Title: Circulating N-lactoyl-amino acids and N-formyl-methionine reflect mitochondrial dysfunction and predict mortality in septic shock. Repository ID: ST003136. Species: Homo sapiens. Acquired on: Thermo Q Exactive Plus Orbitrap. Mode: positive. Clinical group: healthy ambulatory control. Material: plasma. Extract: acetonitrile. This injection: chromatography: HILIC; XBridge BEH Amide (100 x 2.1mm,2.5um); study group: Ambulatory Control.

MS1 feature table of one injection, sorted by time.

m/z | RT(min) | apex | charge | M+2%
94.065 | 4.13 | 7.9e5 | - | -
144.102 | 4.13 | 4.4e5 | - | -
758.568 | 4.13 | 4.1e5 | 1 | -
192.105 | 4.13 | 3.2e5 | - | -
359.111 | 4.13 | 2.8e5 | - | -
175.079 | 4.13 | 2.6e5 | - | -
93.070 | 4.13 | 2.2e5 | - | -
436.121 | 4.13 | 2.0e5 | - | -
102.046 | 4.13 | 1.8e5 | - | -
477.212 | 4.13 | 1.7e5 | 1 | -
760.582 | 4.13 | 1.5e5 | 1 | -
105.070 | 4.13 | 1.3e5 | - | -
622.363 | 4.13 | 1.2e5 | - | -
158.117 | 4.13 | 1.2e5 | - | -
174.055 | 4.13 | 1.2e5 | - | -
375.085 | 4.13 | 1.0e5 | - | -
787.601 | 4.13 | 9.7e4 | - | -
104.062 | 4.13 | 9.5e4 | - | -
93.021 | 4.13 | 6.6e4 | - | -
98.096 | 4.13 | 6.5e4 | - | -
130.097 | 4.13 | 6.2e4 | - | -
834.596 | 4.13 | 5.5e4 | - | -
78.046 | 4.13 | 5.0e4 | - | -
106.065 | 4.13 | 4.3e4 | - | -
112.087 | 4.13 | 4.2e4 | - | -
84.081 | 4.13 | 3.6e4 | - | -
136.076 | 4.15 | 5.6e5 | - | -
80.049 | 4.15 | 5.4e5 | - | -
253.056 | 4.15 | 4.6e5 | - | -
281.113 | 4.15 | 3.2e5 | - | -
85.028 | 4.15 | 3.0e5 | - | -
247.048 | 4.15 | 2.9e5 | - | -
534.312 | 4.15 | 2.8e5 | - | -
303.095 | 4.15 | 2.3e5 | - | -
288.107 | 4.15 | 2.1e5 | - | -
397.111 | 4.15 | 2.0e5 | - | -
234.167 | 4.15 | 1.9e5 | - | -
593.333 | 4.15 | 1.9e5 | - | -
578.337 | 4.15 | 1.9e5 | - | -
163.086 | 4.15 | 1.5e5 | - | -
810.599 | 4.15 | 1.3e5 | - | -
226.082 | 4.15 | 1.3e5 | - | -
236.171 | 4.15 | 1.2e5 | - | -
359.124 | 4.15 | 1.0e5 | - | -
430.161 | 4.15 | 9.8e4 | - | -
173.081 | 4.15 | 9.7e4 | - | -
175.119 | 4.15 | 9.7e4 | - | -
264.126 | 4.15 | 9.3e4 | - | -
275.123 | 4.15 | 8.6e4 | - | -
358.115 | 4.15 | 7.9e4 | - | -
513.299 | 4.15 | 7.3e4 | - | -
127.086 | 4.15 | 7.1e4 | - | -
494.080 | 4.15 | 7.1e4 | - | -
463.085 | 4.15 | 6.4e4 | - | -
314.148 | 4.15 | 6.3e4 | - | -
117.066 | 4.15 | 4.6e4 | - | -
462.088 | 4.15 | 4.0e4 | - | -
131.081 | 4.15 | 3.9e4 | - | -
291.031 | 4.17 | 2.3e5 | - | -
490.285 | 4.17 | 2.1e5 | - | -
226.024 | 4.17 | 1.3e5 | - | -
333.078 | 4.17 | 1.2e5 | - | -
591.317 | 4.17 | 1.1e5 | 1 | -
173.092 | 4.17 | 1.1e5 | - | -
166.061 | 4.17 | 1.0e5 | - | -
154.061 | 4.17 | 9.8e4 | - | -
214.143 | 4.17 | 9.7e4 | - | -
191.085 | 4.17 | 9.6e4 | - | -
135.003 | 4.17 | 9.0e4 | - | -
257.155 | 4.17 | 7.2e4 | - | -
87.055 | 4.17 | 6.7e4 | - | -
149.019 | 4.17 | 6.2e4 | - | -
268.008 | 4.19 | 1.2e5 | - | -
446.259 | 4.19 | 1.2e5 | - | -
154.050 | 4.19 | 8.6e4 | - | -
203.139 | 4.19 | 8.5e4 | - | -
138.013 | 4.19 | 6.2e4 | - | -
270.006 | 4.19 | 5.2e4 | - | -
74.071 | 4.19 | 4.2e4 | - | -
256.118 | 4.21 | 5.1e5 | 1 | -
88.076 | 4.21 | 3.7e5 | - | -
246.108 | 4.21 | 1.8e5 | - | -
220.064 | 4.21 | 1.7e5 | - | -
326.146 | 4.21 | 1.1e5 | - | -
361.165 | 4.21 | 1.1e5 | - | -
223.020 | 4.21 | 1.1e5 | - | -
402.233 | 4.21 | 9.5e4 | - | -
156.077 | 4.21 | 8.1e4 | - | -
811.602 | 4.21 | 7.1e4 | - | -
307.019 | 4.21 | 7.0e4 | - | -
172.119 | 4.21 | 5.5e4 | - | -
153.066 | 4.21 | 5.4e4 | - | -
312.155 | 4.21 | 4.8e4 | - | -
233.151 | 4.21 | 4.1e4 | - | -
188.176 | 4.21 | 3.4e4 | - | -
418.143 | 4.21 | 3.4e4 | - | -
781.554 | 4.21 | 3.0e4 | - | -
130.050 | 4.23 | 1.7e5 | - | -
786.599 | 4.23 | 1.4e5 | - | -
117.114 | 4.23 | 1.4e5 | - | -
75.031 | 4.23 | 1.2e5 | - | -
363.126 | 4.23 | 8.2e4 | - | -
325.967 | 4.23 | 4.5e4 | - | -
180.102 | 4.23 | 3.4e4 | - | -
495.237 | 4.23 | 3.4e4 | - | -
226.107 | 4.23 | 3.4e4 | - | -
111.092 | 4.23 | 3.2e4 | - | -
80.049 | 4.25 | 4.9e5 | - | -
234.024 | 4.25 | 2.1e5 | - | -
329.142 | 4.25 | 1.7e5 | - | -
408.179 | 4.25 | 1.6e5 | - | -
277.085 | 4.25 | 1.6e5 | - | -
291.983 | 4.25 | 1.0e5 | - | -
188.092 | 4.25 | 7.7e4 | - | -
301.118 | 4.25 | 6.8e4 | - | -
210.079 | 4.25 | 6.5e4 | - | -
387.100 | 4.25 | 5.8e4 | - | -
282.009 | 4.25 | 5.2e4 | - | -
138.066 | 4.25 | 5.0e4 | - | -
402.138 | 4.25 | 4.5e4 | - | -
142.061 | 4.25 | 4.3e4 | - | -
88.039 | 4.25 | 4.0e4 | - | -
192.089 | 4.25 | 4.0e4 | - | -
195.121 | 4.25 | 3.8e4 | - | -
115.087 | 4.27 | 7.9e5 | 1 | -
191.081 | 4.27 | 1.8e5 | - | -
153.090 | 4.27 | 9.9e4 | - | -
299.067 | 4.27 | 9.0e4 | - | -
293.979 | 4.27 | 8.9e4 | - | -
236.021 | 4.27 | 7.1e4 | - | -
192.039 | 4.27 | 6.7e4 | - | -
103.050 | 4.27 | 6.2e4 | - | -
73.028 | 4.27 | 5.3e4 | - | -
122.097 | 4.27 | 5.0e4 | - | -
146.980 | 4.27 | 5.0e4 | - | -
93.065 | 4.27 | 4.0e4 | - | -
147.120 | 4.27 | 3.4e4 | - | -
126.092 | 4.27 | 2.9e4 | - | -
257.074 | 4.29 | 4.9e5 | - | -
176.029 | 4.29 | 3.5e5 | - | -
132.084 | 4.29 | 2.1e5 | - | -
273.048 | 4.29 | 1.8e5 | - | -
132.087 | 4.29 | 1.6e5 | - | -
181.046 | 4.29 | 1.2e5 | - | -
366.187 | 4.29 | 1.2e5 | - | -
371.032 | 4.29 | 1.1e5 | - | -
132.066 | 4.29 | 8.9e4 | - | -
97.076 | 4.29 | 6.6e4 | - | -
242.051 | 4.29 | 4.4e4 | - | -
276.144 | 4.29 | 4.3e4 | - | -
266.105 | 4.29 | 4.1e4 | - | -
192.102 | 4.31 | 1.0e5 | - | -
184.133 | 4.31 | 7.3e4 | - | -
90.055 | 4.31 | 7.1e4 | - | -
217.068 | 4.31 | 4.6e4 | - | -
640.367 | 4.31 | 4.4e4 | - | -
89.035 | 4.31 | 4.3e4 | - | -
286.114 | 4.31 | 3.7e4 | - | -
404.958 | 4.31 | 3.5e4 | - | -
200.092 | 4.31 | 3.4e4 | - | -
263.139 | 4.33 | 8.8e5 | 1 | -
137.068 | 4.33 | 3.3e5 | - | -
289.040 | 4.33 | 2.9e5 | - | -
283.032 | 4.33 | 2.4e5 | - | -
187.057 | 4.33 | 2.2e5 | - | -
147.047 | 4.33 | 2.2e5 | - | -
223.107 | 4.33 | 1.6e5 | - | -
245.077 | 4.33 | 1.1e5 | - | -
164.074 | 4.33 | 1.0e5 | - | -
277.104 | 4.33 | 9.4e4 | - | -
70.065 | 4.33 | 5.3e4 | - | -
174.112 | 4.33 | 5.0e4 | - | -
96.081 | 4.35 | 1.5e5 | - | -
473.064 | 4.35 | 1.4e5 | 1 | -
495.045 | 4.35 | 7.9e4 | - | -
285.121 | 4.35 | 5.8e4 | - | -
168.077 | 4.35 | 5.7e4 | - | -
146.027 | 4.35 | 3.9e4 | - | -
553.004 | 4.35 | 3.3e4 | - | -
276.180 | 4.37 | 5.6e5 | 1 | -
258.074 | 4.37 | 1.1e5 | - | -
215.064 | 4.37 | 5.5e4 | - | -
160.042 | 4.37 | 5.0e4 | - | -
200.139 | 4.37 | 4.9e4 | - | -
170.081 | 4.37 | 4.0e4 | - | -
186.087 | 4.37 | 3.0e4 | - | -
122.081 | 4.39 | 7.8e5 | - | -
159.113 | 4.39 | 6.9e5 | 1 | -
246.108 | 4.39 | 5.6e5 | 1 | -
84.080 | 4.39 | 5.5e5 | - | -
413.017 | 4.39 | 2.4e5 | 1 | -
434.999 | 4.39 | 1.0e5 | - | -
492.958 | 4.39 | 6.3e4 | - | -
346.908 | 4.39 | 4.8e4 | - | -
286.107 | 4.39 | 4.4e4 | - | -
244.968 | 4.39 | 4.3e4 | - | -
261.109 | 4.39 | 3.8e4 | - | -
80.049 | 4.41 | 6.6e5 | 1 | -
100.076 | 4.41 | 6.3e5 | 1 | -
88.076 | 4.41 | 4.6e5 | 1 | -
140.037 | 4.41 | 3.9e5 | - | -
87.093 | 4.41 | 2.7e5 | - | -
228.994 | 4.41 | 2.5e5 | - | -
160.097 | 4.41 | 2.1e5 | - | -
124.076 | 4.41 | 2.1e5 | - | -
165.013 | 4.41 | 1.8e5 | - | -
237.087 | 4.41 | 1.0e5 | - | -
243.134 | 4.41 | 1.0e5 | - | -
382.070 | 4.41 | 8.1e4 | - | -
381.105 | 4.41 | 7.9e4 | - | -
305.086 | 4.41 | 7.7e4 | - | -
175.086 | 4.41 | 7.6e4 | - | -
259.048 | 4.41 | 7.4e4 | - | -
344.911 | 4.41 | 7.1e4 | - | -
158.081 | 4.41 | 7.1e4 | - | -
223.169 | 4.41 | 6.8e4 | - | -
199.001 | 4.41 | 6.7e4 | - | -
440.029 | 4.41 | 6.5e4 | - | -
135.044 | 4.41 | 4.9e4 | - | -
142.122 | 4.41 | 3.7e4 | - | -
812.612 | 4.41 | 3.0e4 | - | -
439.193 | 4.41 | 3.0e4 | - | -
243.074 | 4.43 | 5.5e5 | - | -
130.080 | 4.43 | 4.0e5 | 1 | -
171.113 | 4.43 | 3.5e5 | - | -
220.108 | 4.43 | 3.3e5 | 1 | -
199.063 | 4.43 | 2.9e5 | - | -
184.001 | 4.43 | 2.1e5 | - | -
162.019 | 4.43 | 2.0e5 | - | -
130.079 | 4.43 | 1.4e5 | - | -
265.056 | 4.43 | 1.2e5 | - | -
760.583 | 4.43 | 9.8e4 | - | -
784.582 | 4.43 | 8.9e4 | - | -
271.132 | 4.43 | 6.7e4 | - | -
274.165 | 4.43 | 6.4e4 | - | -
438.013 | 4.43 | 4.9e4 | - | -
418.047 | 4.43 | 4.7e4 | - | -
199.144 | 4.43 | 4.4e4 | - | -
172.071 | 4.43 | 4.0e4 | - | -
158.060 | 4.43 | 3.7e4 | - | -
279.134 | 4.43 | 3.4e4 | - | -
470.132 | 4.43 | 3.4e4 | - | -
156.102 | 4.43 | 3.2e4 | - | -
133.099 | 4.45 | 5.1e5 | 1 | -
82.065 | 4.45 | 1.8e5 | - | -
82.945 | 4.45 | 1.8e5 | - | -
173.128 | 4.45 | 1.6e5 | - | -
215.102 | 4.45 | 1.4e5 | - | -
329.142 | 4.45 | 1.3e5 | - | -
115.075 | 4.45 | 1.1e5 | - | -
275.123 | 4.45 | 7.1e4 | - | -
192.039 | 4.45 | 6.9e4 | - | -
156.065 | 4.45 | 6.6e4 | - | -
416.031 | 4.45 | 6.1e4 | - | -
70.073 | 4.45 | 5.8e4 | - | -
154.084 | 4.45 | 4.6e4 | - | -
188.128 | 4.45 | 4.5e4 | - | -
127.050 | 4.45 | 4.4e4 | - | -
349.941 | 4.45 | 3.4e4 | - | -
244.108 | 4.45 | 3.3e4 | - | -
152.068 | 4.47 | 7.5e5 | 1 | -
80.049 | 4.47 | 6.1e5 | 1 | -
174.050 | 4.47 | 5.2e5 | - | -
80.948 | 4.47 | 4.5e5 | - | -
86.099 | 4.47 | 4.2e5 | - | -
102.091 | 4.47 | 4.1e5 | 1 | -
172.097 | 4.47 | 3.1e5 | - | -
131.083 | 4.47 | 2.3e5 | - | -
168.042 | 4.47 | 1.3e5 | - | -
134.117 | 4.47 | 1.0e5 | - | -
86.101 | 4.47 | 9.0e4 | - | -
122.063 | 4.47 | 8.9e4 | - | -
86.106 | 4.47 | 7.1e4 | - | -
112.076 | 4.47 | 6.2e4 | - | -
303.145 | 4.47 | 4.3e4 | - | -
145.076 | 4.47 | 4.2e4 | - | -
194.079 | 4.47 | 3.7e4 | - | -
98.096 | 4.47 | 3.3e4 | - | -
236.103 | 4.47 | 3.2e4 | - | -
192.123 | 4.49 | 5.0e5 | 1 | -
186.112 | 4.49 | 4.9e5 | - | -
206.040 | 4.49 | 2.2e5 | - | -
353.191 | 4.49 | 1.8e5 | - | -
255.134 | 4.49 | 8.4e4 | - | -
237.123 | 4.49 | 6.2e4 | - | -
351.176 | 4.49 | 5.9e4 | - | -
324.080 | 4.49 | 5.6e4 | - | -
189.123 | 4.49 | 5.3e4 | - | -
122.081 | 4.51 | 7.5e5 | - | -
204.087 | 4.51 | 6.4e5 | 1 | -
114.055 | 4.51 | 4.7e5 | 1 | -
186.076 | 4.51 | 2.5e5 | - | -
128.071 | 4.51 | 2.3e5 | - | -
129.102 | 4.51 | 2.2e5 | - | -
191.081 | 4.51 | 2.1e5 | - | -
138.055 | 4.51 | 2.0e5 | - | -
277.116 | 4.51 | 1.9e5 | - | -
162.076 | 4.51 | 1.6e5 | - | -
585.270 | 4.51 | 1.5e5 | 1 | -
230.139 | 4.51 | 1.2e5 | - | -
96.922 | 4.51 | 1.0e5 | - | -
126.055 | 4.51 | 1.0e5 | - | -
415.114 | 4.51 | 9.7e4 | - | -
99.066 | 4.51 | 8.7e4 | - | -
192.102 | 4.51 | 8.0e4 | - | -
117.102 | 4.51 | 6.9e4 | - | -
152.071 | 4.51 | 6.5e4 | - | -
302.038 | 4.51 | 5.9e4 | - | -
213.063 | 4.51 | 5.9e4 | - | -
97.065 | 4.51 | 5.7e4 | - | -
190.107 | 4.51 | 5.1e4 | - | -
293.089 | 4.51 | 4.7e4 | - | -
146.081 | 4.53 | 8.7e5 | 1 | -
260.053 | 4.53 | 6.2e5 | 1 | 9
102.055 | 4.53 | 6.2e5 | - | -
175.058 | 4.53 | 6.1e5 | 1 | -
168.063 | 4.53 | 5.1e5 | - | -
306.001 | 4.53 | 2.8e5 | - | -
147.022 | 4.53 | 2.1e5 | - | -
121.040 | 4.53 | 1.4e5 | - | -
188.049 | 4.53 | 1.3e5 | - | -
170.117 | 4.53 | 1.2e5 | - | -
184.058 | 4.53 | 1.1e5 | - | -
283.139 | 4.53 | 7.4e4 | - | -
73.076 | 4.53 | 6.8e4 | - | -
72.044 | 4.53 | 6.5e4 | - | -
182.081 | 4.53 | 5.8e4 | - | -
321.078 | 4.53 | 5.3e4 | - | -
173.071 | 4.53 | 4.9e4 | - | -
279.031 | 4.53 | 4.2e4 | - | -
200.164 | 4.53 | 4.0e4 | - | -
225.207 | 4.53 | 3.6e4 | - | -
288.144 | 4.53 | 3.6e4 | - | -
288.087 | 4.53 | 3.3e4 | - | -
162.014 | 4.55 | 7.0e5 | - | -
148.042 | 4.55 | 6.2e5 | - | -
132.066 | 4.55 | 4.9e5 | - | -
102.037 | 4.55 | 4.3e5 | - | -
124.087 | 4.55 | 3.2e5 | 1 | -
151.058 | 4.55 | 2.6e5 | - | -
204.044 | 4.55 | 2.5e5 | - | -
144.066 | 4.55 | 2.1e5 | - | -
154.047 | 4.55 | 2.0e5 | - | -
243.139 | 4.55 | 1.5e5 | - | -
220.151 | 4.55 | 1.2e5 | - | -
217.118 | 4.55 | 1.2e5 | - | -
159.065 | 4.55 | 1.1e5 | - | -
430.161 | 4.55 | 1.1e5 | - | -
134.031 | 4.55 | 8.9e4 | - | -
90.055 | 4.55 | 8.4e4 | - | -
176.029 | 4.55 | 6.0e4 | - | -
166.053 | 4.55 | 5.2e4 | - | -
321.975 | 4.55 | 4.5e4 | - | -
147.076 | 4.55 | 4.4e4 | - | -
234.087 | 4.55 | 3.9e4 | - | -
375.098 | 4.55 | 3.7e4 | - | -
501.198 | 4.55 | 3.7e4 | - | -
88.022 | 4.55 | 3.3e4 | - | -
222.097 | 4.57 | 5.4e5 | 1 | 6
262.038 | 4.57 | 5.0e5 | 1 | -
228.117 | 4.57 | 3.3e5 | - | -
200.128 | 4.57 | 3.2e5 | - | -
224.113 | 4.57 | 3.0e5 | - | -
87.026 | 4.57 | 2.8e5 | - | -
157.061 | 4.57 | 2.2e5 | - | -
104.992 | 4.57 | 2.1e5 | - | -
240.120 | 4.57 | 1.5e5 | - | -
262.068 | 4.57 | 1.3e5 | - | -
433.070 | 4.57 | 1.3e5 | - | -
365.055 | 4.57 | 1.3e5 | - | -
166.975 | 4.57 | 1.3e5 | - | -
359.124 | 4.57 | 1.3e5 | - | -
146.027 | 4.57 | 1.2e5 | - | -
151.055 | 4.57 | 1.1e5 | - | -
172.040 | 4.57 | 8.5e4 | - | -
209.996 | 4.57 | 8.0e4 | - | -
188.035 | 4.57 | 7.4e4 | - | -
115.050 | 4.57 | 6.2e4 | - | -
163.053 | 4.57 | 6.0e4 | - | -
386.123 | 4.57 | 4.6e4 | - | -
105.000 | 4.57 | 4.5e4 | - | -
141.041 | 4.57 | 4.3e4 | - | -
206.067 | 4.57 | 3.7e4 | - | -
252.108 | 4.57 | 3.6e4 | - | -
196.985 | 4.59 | 3.1e5 | - | -
251.981 | 4.59 | 1.7e5 | - | -
136.021 | 4.59 | 1.7e5 | - | -
284.020 | 4.59 | 9.2e4 | - | -
195.113 | 4.59 | 7.6e4 | - | -
253.977 | 4.59 | 7.6e4 | - | -
327.983 | 4.59 | 7.4e4 | - | -
395.151 | 4.59 | 6.7e4 | - | -
95.060 | 4.59 | 4.6e4 | - | -
202.107 | 4.59 | 4.1e4 | - | -
245.037 | 4.59 | 4.1e4 | - | -
350.121 | 4.61 | 2.6e5 | - | -
367.149 | 4.61 | 1.2e5 | - | -
389.131 | 4.61 | 1.1e5 | - | -
335.217 | 4.63 | 2.2e5 | - | -
107.967 | 4.63 | 9.4e4 | - | -
